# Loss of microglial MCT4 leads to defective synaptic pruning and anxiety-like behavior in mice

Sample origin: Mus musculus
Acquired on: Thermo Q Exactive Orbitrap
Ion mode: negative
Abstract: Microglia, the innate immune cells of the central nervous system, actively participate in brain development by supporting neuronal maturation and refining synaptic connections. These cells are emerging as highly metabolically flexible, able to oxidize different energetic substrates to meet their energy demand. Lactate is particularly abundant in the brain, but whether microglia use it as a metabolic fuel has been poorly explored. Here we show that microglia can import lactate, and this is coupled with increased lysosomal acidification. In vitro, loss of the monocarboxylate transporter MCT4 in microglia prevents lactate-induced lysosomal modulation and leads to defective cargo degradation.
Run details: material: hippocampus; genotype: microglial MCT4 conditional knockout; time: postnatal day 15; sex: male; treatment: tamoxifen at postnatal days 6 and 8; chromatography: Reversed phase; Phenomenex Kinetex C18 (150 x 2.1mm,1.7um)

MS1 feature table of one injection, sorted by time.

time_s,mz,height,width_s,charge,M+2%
99,292.930,4.3e3,9,-,-
99,275.881,4.0e3,18,-,-
100,116.034,1.9e4,57,-,-
100,346.961,1.7e4,11,-,-
100,365.931,1.3e4,9,-,-
100,88.002,1.0e4,53,-,-
100,295.889,1.0e4,11,-,-
100,327.878,8.8e3,8,-,-
100,267.894,8.5e3,14,-,-
100,379.946,7.8e3,11,-,-
100,247.934,7.2e3,10,-,-
100,322.923,6.7e3,11,-,-
100,217.013,6.3e3,10,-,-
100,208.949,5.4e3,11,-,-
100,148.956,5.2e3,12,-,-
100,210.937,4.5e3,10,-,-
100,192.957,4.4e3,4,-,-
100,156.004,4.0e3,9,-,-
100,83.026,3.7e3,6,-,-
100,135.030,5.8e4,3,-,-
100,91.930,3.6e4,22,-,-
100,87.018,2.5e4,59,-,-
100,332.945,2.4e4,10,-,-
100,107.925,2.3e4,13,-,-
100,309.905,1.4e4,12,-,-
100,90.922,1.3e4,14,-,-
100,360.976,1.1e4,11,-,-
100,136.931,1.0e4,24,-,-
100,364.933,9.6e3,11,-,-
100,308.907,9.4e3,11,-,-
100,378.949,7.9e3,7,-,-
100,202.996,7.5e3,13,-,-
100,188.979,7.5e3,9,-,-
100,311.896,7.2e3,7,-,-
100,188.962,6.9e3,7,-,-
100,175.951,6.6e3,16,-,-
100,148.938,6.5e3,14,-,-
100,174.963,5.7e3,2,-,-
100,341.893,5.7e3,13,-,-
100,244.907,5.6e3,19,-,-
100,219.851,5.1e3,12,-,-
100,286.948,4.8e3,3,-,-
100,296.951,4.6e3,3,-,-
100,116.958,4.3e3,3,-,-
100,213.934,4.3e3,14,-,-
100,191.946,4.2e3,5,-,-
100,180.939,4.0e3,4,-,-
100,226.965,3.5e3,3,-,-
101,142.974,4.4e4,9,-,-
101,165.931,1.4e4,16,-,-
101,100.963,1.3e4,5,-,-
101,304.914,1.1e4,8,-,-
101,137.939,1.0e4,12,-,-
101,218.998,5.9e3,17,-,-
101,313.862,5.7e3,8,-,-
101,158.977,7.5e4,23,1,-
101,128.958,7.3e4,9,-,-
101,243.909,6.5e4,19,-,-
101,156.990,5.3e4,9,-,-
101,242.943,2.9e4,16,-,-
101,108.922,1.4e4,15,-,-
101,336.902,1.2e4,9,-,-
101,199.918,1.1e4,12,-,-
101,221.962,8.6e3,13,-,-
101,342.891,7.4e3,11,-,-
101,328.875,6.5e3,11,-,-
101,188.964,6.5e3,5,-,-
101,240.968,5.7e3,6,-,-
101,164.949,5.4e3,11,-,-
101,325.912,5.4e3,9,-,-
101,104.927,5.2e3,6,-,-
101,302.952,4.9e3,12,-,-
101,203.982,4.2e3,4,-,-
101,373.866,3.9e3,3,-,-
102,157.086,5.0e4,8,-,-
102,164.020,4.4e4,2,-,-
102,196.024,3.0e4,2,-,-
102,132.055,1.5e4,7,-,-
102,118.927,1.3e4,3,-,-
102,145.086,8.1e3,7,-,-
102,303.961,7.9e3,13,-,-
102,323.884,7.6e3,8,-,-
102,145.051,6.5e3,6,-,-
102,322.886,6.1e3,6,-,-
102,229.108,6.1e3,2,-,-
102,216.991,5.9e3,12,-,-
102,245.103,4.8e3,3,-,-
102,130.094,4.4e3,4,-,-
102,117.946,4.4e3,7,-,-
102,272.933,4.2e3,3,-,-
102,355.909,4.0e3,4,-,-
102,159.938,1.1e4,6,-,-
102,215.011,6.9e3,3,-,-
102,116.932,5.9e3,5,-,-
102,156.065,5.9e3,37,-,-
102,163.062,5.3e3,3,-,-
103,115.919,7.6e4,12,-,-
103,159.101,4.6e4,2,-,-
103,160.934,4.1e4,7,-,-
103,183.102,2.5e4,3,-,-
103,133.051,2.0e4,3,-,-
103,238.912,9.2e3,3,-,-
103,199.097,8.7e3,12,-,-
103,314.860,6.1e3,7,-,-
103,171.065,5.3e3,4,-,-
103,229.144,4.1e4,3,-,-
103,211.097,7.4e3,3,-,-
103,155.106,6.6e3,15,-,-
103,260.916,6.2e3,6,-,-
103,255.123,6.2e3,2,-,-
103,83.049,4.5e3,4,-,-
104,342.087,7.4e4,1,-,-
104,149.993,1.3e4,4,-,-
104,237.974,5.2e3,6,-,-
104,234.064,7.2e4,1,-,-
104,173.117,4.5e4,4,-,-
104,244.997,2.5e4,1,-,-
104,240.064,1.6e4,2,-,-
104,225.113,1.0e4,3,-,-
105,227.041,8.1e4,3,-,-
105,241.573,6.9e4,2,-,-
105,213.025,5.7e4,3,-,-
105,167.019,4.2e4,3,-,-
105,202.090,2.0e4,2,-,-
105,227.128,1.5e4,5,-,-
105,100.990,8.8e3,4,-,-
105,120.019,8.3e3,10,-,-
105,184.097,7.7e3,5,-,-
105,228.040,7.0e3,2,-,-
105,153.091,5.8e3,3,-,-
105,241.144,7.1e4,2,-,-
105,82.039,6.9e4,21,-,-
105,185.117,6.7e4,6,-,-
105,157.068,6.3e4,3,-,-
105,158.911,6.1e4,6,-,-
105,118.925,5.3e4,14,-,-
105,171.138,3.1e4,59,-,-
105,123.055,3.1e4,63,-,-
105,185.081,2.0e4,2,-,-
105,159.083,1.9e4,3,-,-
105,235.100,1.9e4,4,-,-
105,226.996,1.3e4,6,-,-
105,305.032,1.2e4,4,-,-
105,247.137,1.1e4,2,-,-
105,211.046,1.1e4,2,-,-
105,137.023,1.0e4,9,-,-
105,197.117,1.0e4,4,-,-
105,187.097,9.6e3,7,-,-
105,169.122,7.4e3,7,-,-
105,253.144,7.0e3,2,-,-
105,239.128,6.3e3,3,-,-
105,141.984,5.7e3,50,-,-
105,121.998,5.6e3,5,-,-
105,153.054,5.2e3,6,-,-
106,140.985,1.0e5,58,-,-
106,114.935,5.8e4,4,-,-
106,160.910,5.2e4,5,-,-
106,315.181,4.6e4,2,-,-
106,114.933,4.3e4,64,-,-
106,134.893,4.2e4,4,-,-
106,261.059,1.7e4,3,-,-
106,285.134,1.6e4,2,-,-
106,209.110,1.5e4,12,-,-
106,261.025,1.3e4,9,-,-
106,131.070,1.1e4,16,-,-
106,201.076,1.1e4,11,-,-
106,115.002,1.0e4,15,-,-
106,253.111,9.4e3,2,-,-
106,257.139,8.8e3,5,-,-
106,128.052,8.3e3,18,-,-
106,159.047,8.1e3,3,-,-
106,130.956,5.8e3,7,-,-
106,144.110,5.1e3,18,-,-
106,269.139,5.6e4,2,-,-
106,199.133,3.8e4,3,-,-
106,339.002,2.5e4,4,1,-
106,276.057,1.6e4,3,-,-
106,177.094,1.6e4,4,-,-
106,111.044,5.4e3,7,-,-
107,175.079,4.7e4,4,-,-
107,249.153,3.6e4,1,-,-
107,93.000,3.1e4,6,-,-
107,161.063,2.2e4,3,-,-
107,321.080,2.0e4,4,-,-
107,369.228,1.9e4,4,-,-
107,142.019,1.8e4,21,-,-
107,138.018,8.4e3,6,-,-
107,155.081,6.6e3,3,-,-
107,187.133,5.7e4,4,-,-
107,225.007,1.7e4,2,-,-
107,180.972,1.1e4,4,-,-
107,380.050,1.0e4,3,-,-
107,381.047,9.8e3,2,-,-
107,211.133,8.9e3,3,-,-
107,194.988,7.2e3,8,-,-
107,139.039,6.4e3,5,-,-
107,239.064,9.2e4,6,-,-
107,307.065,5.7e4,4,-,-
107,146.023,4.6e4,6,-,-
107,163.078,2.8e4,5,-,-
107,353.031,2.6e4,3,-,-
107,223.045,2.5e4,6,-,-
107,102.955,1.4e4,9,-,-
107,237.116,1.4e4,4,-,-
107,367.085,1.3e4,2,-,-
107,353.070,1.2e4,5,-,-
107,278.051,1.1e4,5,-,-
107,117.054,1.1e4,21,-,-
107,279.048,1.1e4,5,-,-
107,227.122,1.0e4,5,-,-
107,122.023,7.4e3,17,-,-
108,223.100,6.4e4,5,-,-
108,297.134,6.4e4,2,-,-
108,343.139,6.2e4,2,-,-
108,377.076,5.9e4,3,-,-
108,276.053,4.3e4,6,-,-
108,285.096,4.1e4,5,-,-
108,143.070,4.1e4,60,-,-
108,445.137,4.0e4,4,-,-
108,367.031,4.0e4,3,-,-
108,281.088,3.8e4,5,-,-
108,239.061,3.4e4,6,-,-
108,503.108,3.3e4,5,-,-
108,209.085,2.6e4,5,-,-
108,239.057,2.3e4,4,-,-
108,436.988,2.2e4,4,-,-
108,201.113,2.1e4,4,-,-
108,185.154,2.1e4,13,-,-
108,285.104,1.8e4,5,-,-
108,429.002,1.7e4,4,-,-
108,71.271,1.7e4,6,-,-
108,215.092,1.7e4,12,-,-
108,155.070,1.6e4,17,-,-
108,242.985,1.4e4,22,-,-
108,113.023,1.4e4,14,-,-
108,99.044,1.3e4,28,-,-
108,199.169,1.3e4,27,-,-
108,227.201,1.2e4,4,-,-
108,125.898,1.2e4,5,-,-
108,285.061,1.1e4,4,-,-
108,205.106,1.1e4,11,-,-
108,122.974,9.8e3,9,-,-
108,215.913,9.8e3,3,-,-
108,141.054,9.3e3,17,-,-
108,158.126,8.5e3,25,-,-
108,123.044,7.7e3,12,-,-
109,353.233,3.5e4,2,-,-
109,329.233,1.5e4,2,-,-
109,391.017,1.2e4,5,-,-
109,130.963,3.1e4,3,-,-
109,295.137,2.2e4,2,-,-
109,201.149,1.6e4,5,-,-
109,393.962,1.6e4,5,-,-
109,374.992,1.5e4,3,-,-
109,328.875,1.2e4,4,-,-
109,387.882,1.1e4,4,-,-
109,231.978,7.7e3,2,-,-
109,166.923,7.5e3,5,-,-
109,267.072,8.6e4,5,-,-
109,176.969,8.2e4,5,-,-
109,357.013,5.7e4,4,1,50
109,206.979,5.3e4,3,-,-
109,318.929,5.0e4,3,-,-
109,332.945,4.8e4,3,-,-
109,337.900,4.5e4,4,-,-
109,346.960,4.2e4,3,-,-
109,307.052,3.9e4,4,-,-
109,351.915,3.9e4,4,-,-
109,365.931,3.7e4,3,-,-
109,89.924,3.7e4,5,-,-
109,270.975,3.4e4,19,-,-
109,164.926,3.2e4,5,-,-
109,178.965,2.7e4,5,-,-
109,360.976,2.6e4,3,-,-
109,162.953,2.6e4,6,-,-
109,471.958,2.3e4,3,-,-
109,313.862,2.3e4,3,-,-
109,378.949,2.2e4,4,-,-
109,304.913,2.2e4,5,-,-
109,194.923,2.2e4,6,-,-
109,147.920,2.0e4,4,-,-
109,211.918,1.8e4,4,-,-
109,344.995,1.8e4,3,-,-
109,202.025,1.7e4,7,-,-
109,227.165,1.7e4,4,-,-
109,490.929,1.6e4,2,-,-
109,240.968,1.6e4,4,-,-
109,419.978,1.5e4,4,-,-
109,303.961,1.5e4,5,-,-
109,321.068,1.4e4,4,-,-
109,498.992,1.4e4,3,-,-
109,91.920,1.3e4,7,-,-
109,517.070,1.2e4,3,-,-
109,342.891,1.2e4,4,-,-
109,484.975,1.2e4,3,-,-
109,295.889,1.0e4,5,-,-
109,108.922,9.9e3,8,-,-
109,309.905,9.5e3,3,-,-
109,210.937,9.1e3,3,-,-
109,257.103,8.4e3,7,-,-
109,302.952,8.4e3,2,-,-
109,504.109,8.3e3,2,-,-
109,219.851,7.9e3,4,-,-
109,317.037,7.6e3,6,-,-
110,342.998,9.4e4,4,-,-
110,369.035,8.5e4,4,1,-
110,383.051,7.5e4,4,1,-
110,444.142,7.5e4,5,-,-
110,90.932,7.4e4,5,-,-
110,208.939,6.6e4,5,-,-
110,257.924,6.4e4,5,-,-
110,323.030,6.3e4,4,-,-
110,76.968,6.3e4,6,-,-
110,162.933,6.2e4,5,-,-
110,152.967,6.0e4,6,-,-
110,192.928,5.5e4,6,-,-
110,310.028,5.4e4,5,-,-
110,283.137,5.4e4,2,-,-
110,146.922,5.3e4,5,-,-
110,397.066,5.2e4,3,-,-
110,135.044,4.2e4,2,-,-
110,256.959,4.0e4,18,-,-
110,192.964,3.9e4,5,-,-
110,271.940,3.8e4,5,-,-
110,297.065,3.7e4,7,-,-
110,119.033,3.6e4,9,-,-
110,119.961,3.5e4,5,-,-
110,337.045,3.2e4,4,-,-
110,350.917,3.2e4,5,-,-
110,144.922,3.2e4,14,-,-
110,336.902,3.1e4,4,-,-
110,364.933,3.1e4,3,-,-
110,178.948,3.1e4,6,-,-
110,100.932,3.0e4,4,-,-
110,92.927,2.9e4,5,-,-
110,151.951,2.9e4,5,-,-
110,343.996,2.6e4,4,-,-
110,379.947,2.5e4,4,-,-
110,148.918,2.5e4,5,-,-
110,102.932,2.4e4,5,-,-
110,409.987,2.4e4,5,-,-
110,323.884,2.3e4,3,-,-
110,485.974,2.3e4,4,1,-
110,518.069,2.2e4,4,1,-
110,191.983,2.2e4,3,-,-
110,243.071,2.1e4,6,-,-
110,470.960,2.0e4,3,-,-
110,302.099,2.0e4,5,-,-
110,289.945,2.0e4,5,-,-
110,178.942,2.0e4,7,-,-
110,197.903,2.0e4,3,-,-
110,408.990,1.9e4,5,-,-
110,275.929,1.9e4,6,-,-
110,327.878,1.9e4,3,-,-
110,174.055,1.9e4,2,-,-
110,322.886,1.7e4,5,-,-
110,331.972,1.7e4,3,-,-
110,425.129,1.7e4,4,-,-
110,134.955,1.6e4,6,-,-
110,297.013,1.6e4,4,-,-
110,298.010,1.5e4,3,-,-
110,379.017,1.5e4,4,-,-
110,274.932,1.4e4,8,-,-
110,288.947,1.4e4,6,-,-
110,478.293,1.4e4,9,-,-
110,132.959,1.4e4,4,-,-
110,499.989,1.3e4,2,-,-
110,147.945,1.3e4,11,-,-
110,261.914,1.2e4,13,-,-
110,410.986,1.2e4,5,-,-
110,352.913,1.2e4,3,-,-
110,284.103,1.2e4,10,-,-
110,471.975,1.2e4,4,-,-
110,265.093,1.2e4,5,-,-
110,117.946,1.2e4,5,-,-
110,452.278,1.2e4,9,-,-
110,302.963,1.2e4,5,-,-
110,74.775,1.1e4,6,-,-
110,314.860,1.1e4,3,-,-
110,113.059,1.1e4,9,-,-
110,148.938,1.1e4,5,-,-
110,503.946,1.1e4,2,-,-
110,375.041,1.1e4,5,-,-
110,489.931,1.1e4,2,-,-
110,269.175,1.1e4,2,-,-
110,446.139,1.1e4,4,-,-
110,356.907,1.0e4,2,-,-
110,104.927,1.0e4,3,-,-
110,366.929,9.8e3,3,-,-
110,133.941,9.8e3,5,-,-
110,170.027,9.8e3,3,-,-
110,260.902,9.7e3,4,-,-
110,298.121,9.5e3,9,-,-
110,246.886,9.3e3,4,-,-
110,118.943,9.1e3,3,-,-
110,167.876,9.0e3,5,-,-
110,424.004,8.7e3,4,-,-
110,219.175,8.6e3,18,-,-
110,392.965,8.3e3,3,-,-
110,513.007,8.2e3,2,-,-
